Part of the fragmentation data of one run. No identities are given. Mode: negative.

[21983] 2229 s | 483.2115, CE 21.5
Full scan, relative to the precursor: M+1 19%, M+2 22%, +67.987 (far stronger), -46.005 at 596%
66.0025 [9]
71.0697 [44]
73.9882 [10]
100.9323 [11]
112.9842 [55]
115.9197 [35]
132.0562 [10]
158.9743 [100]
427.6666 [10]

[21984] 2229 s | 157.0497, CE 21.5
59.0124 [5]
70.9378 [6]
78.0981 [4]
89.0229 [51]
95.0490 [5]
98.9379 [35]
99.9243 [6]
113.0208 [5]
113.0595 [57]
113.0963 [5]
113.9249 [100]
114.9509 [5]
114.9885 [5]
150.0460 [4]
153.9590 [4]
157.0498 [25]

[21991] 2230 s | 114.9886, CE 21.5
67.9591 [3]
68.9943 [100]
71.0122 [8]
72.9787 [4]
97.9299 [5]
99.9244 [42]
114.9888 [9]

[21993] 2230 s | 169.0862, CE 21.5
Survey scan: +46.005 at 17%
71.0487 [8]
97.0645 [7]
125.0600 [7]
125.0960 [100]
126.0993 [6]
141.0901 [3]
169.0862 [37]

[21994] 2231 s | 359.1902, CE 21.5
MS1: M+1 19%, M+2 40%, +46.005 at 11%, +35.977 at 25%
65.9755 [21]
71.0296 [44]
71.0338 [100]
78.9036 [26]
112.9842 [73]
173.8867 [28]
233.1662 [86]
292.9263 [28]
295.1823 [44]

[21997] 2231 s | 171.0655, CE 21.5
54.9108 [6]
68.9944 [8]
70.0508 [61]
74.9603 [31]
76.9561 [50]
102.9556 [15]
106.9330 [6]
109.0644 [8]
112.9843 [100]
127.0753 [76]
127.1114 [13]
171.0656 [48]

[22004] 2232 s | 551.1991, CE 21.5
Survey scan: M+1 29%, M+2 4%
68.9943 [12]
112.9843 [100]

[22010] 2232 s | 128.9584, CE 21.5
85.0282 [100]
90.1211 [18]
101.0231 [31]
121.1246 [18]

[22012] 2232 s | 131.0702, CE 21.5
85.0643 [48]
87.0436 [100]
113.9248 [24]
125.0110 [11]
131.0700 [79]

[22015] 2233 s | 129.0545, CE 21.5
61.9935 [19]
62.0553 [17]
85.0282 [100]
129.0547 [21]

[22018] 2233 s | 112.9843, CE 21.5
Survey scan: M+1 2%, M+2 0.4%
68.9943 [100]
112.9842 [9]

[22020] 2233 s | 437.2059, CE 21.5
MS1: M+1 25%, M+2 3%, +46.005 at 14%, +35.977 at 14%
68.9942 [9]
112.9843 [100]

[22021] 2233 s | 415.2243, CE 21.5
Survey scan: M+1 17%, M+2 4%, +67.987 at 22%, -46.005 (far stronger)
65.0875 [25]
85.8630 [28]
131.9653 [28]
163.9649 [27]
200.8504 [32]
212.9108 [100]
213.9132 [55]
241.9124 [29]
242.9138 [42]

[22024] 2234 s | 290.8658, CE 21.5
112.9844 [4]
164.8881 [10]
258.8758 [100]
290.8658 [3]

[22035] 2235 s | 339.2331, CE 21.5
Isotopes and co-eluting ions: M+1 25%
163.1116 [4]
339.2330 [100]

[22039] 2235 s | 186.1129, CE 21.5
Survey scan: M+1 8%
56.0569 [2]
99.9246 [3]
110.1466 [2]
112.9841 [3]
125.0959 [53]
142.8972 [17]
143.0714 [2]
158.8920 [24]
186.1128 [100]

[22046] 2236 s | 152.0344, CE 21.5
77.0223 [3]
90.0669 [3]
108.0443 [5]
120.8956 [6]
152.0343 [100]

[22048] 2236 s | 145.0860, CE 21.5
60.0363 [4]
83.0487 [31]
93.9798 [4]
99.0803 [20]
100.9322 [44]
101.0594 [40]
101.9321 [6]
115.9194 [100]
116.9196 [11]
116.9271 [7]
145.0857 [34]

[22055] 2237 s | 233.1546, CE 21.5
70.9089 [1]
70.9141 [5]
83.0488 [2]
112.9842 [7]
138.9989 [20]
157.8841 [7]
158.8844 [6]
158.8928 [5]
159.0656 [2]
159.8929 [8]
175.8879 [1]
176.9415 [2]
188.9420 [7]
200.8654 [4]
200.9394 [31]
201.8643 [3]
201.9402 [32]
233.1526 [100]

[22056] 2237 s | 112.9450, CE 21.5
68.9943 [100]

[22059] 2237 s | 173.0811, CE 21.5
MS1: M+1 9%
59.0123 [7]
78.9530 [3]
106.8483 [2]
111.0803 [57]
112.9842 [8]
113.8768 [3]
114.9590 [2]
127.1118 [3]
129.0545 [5]
129.0911 [8]
145.0863 [2]
155.0705 [2]
155.8857 [4]
156.8937 [5]
173.0812 [100]

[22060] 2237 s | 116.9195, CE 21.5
71.0486 [7]
73.0280 [44]
99.0076 [6]
99.9244 [100]
100.9247 [6]

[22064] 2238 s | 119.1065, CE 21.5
61.9868 [80]
68.9502 [47]
99.9241 [75]
100.9244 [100]
101.9230 [66]

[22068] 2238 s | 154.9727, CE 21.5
58.9900 [10]
60.9856 [24]
68.9942 [18]
112.9843 [100]

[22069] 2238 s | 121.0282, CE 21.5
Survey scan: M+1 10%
61.9868 [2]
62.0326 [2]
94.0285 [6]
106.1422 [2]
121.0282 [100]

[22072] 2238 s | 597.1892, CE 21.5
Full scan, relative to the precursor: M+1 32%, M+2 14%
100.9323 [20]
112.9842 [11]
115.9194 [46]
158.9746 [100]

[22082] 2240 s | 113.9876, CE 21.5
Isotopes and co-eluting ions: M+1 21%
57.0330 [4]
59.0487 [4]
68.9943 [100]
69.9976 [86]
113.9876 [19]

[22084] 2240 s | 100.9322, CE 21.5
88.9170 [2]
100.9321 [100]

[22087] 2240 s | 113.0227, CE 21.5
68.9943 [100]

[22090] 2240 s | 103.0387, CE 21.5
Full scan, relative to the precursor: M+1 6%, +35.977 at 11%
57.0331 [100]
59.0488 [33]
103.0385 [27]

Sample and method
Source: Solanum lycopersicum
MS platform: Thermo Q Exactive Plus Orbitrap
Material: roots
Extract: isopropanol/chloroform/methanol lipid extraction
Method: C30 reversed phase, negative mode
Treatment: hypoxia (48 h waterlogging)
Strain: Moneymaker
Data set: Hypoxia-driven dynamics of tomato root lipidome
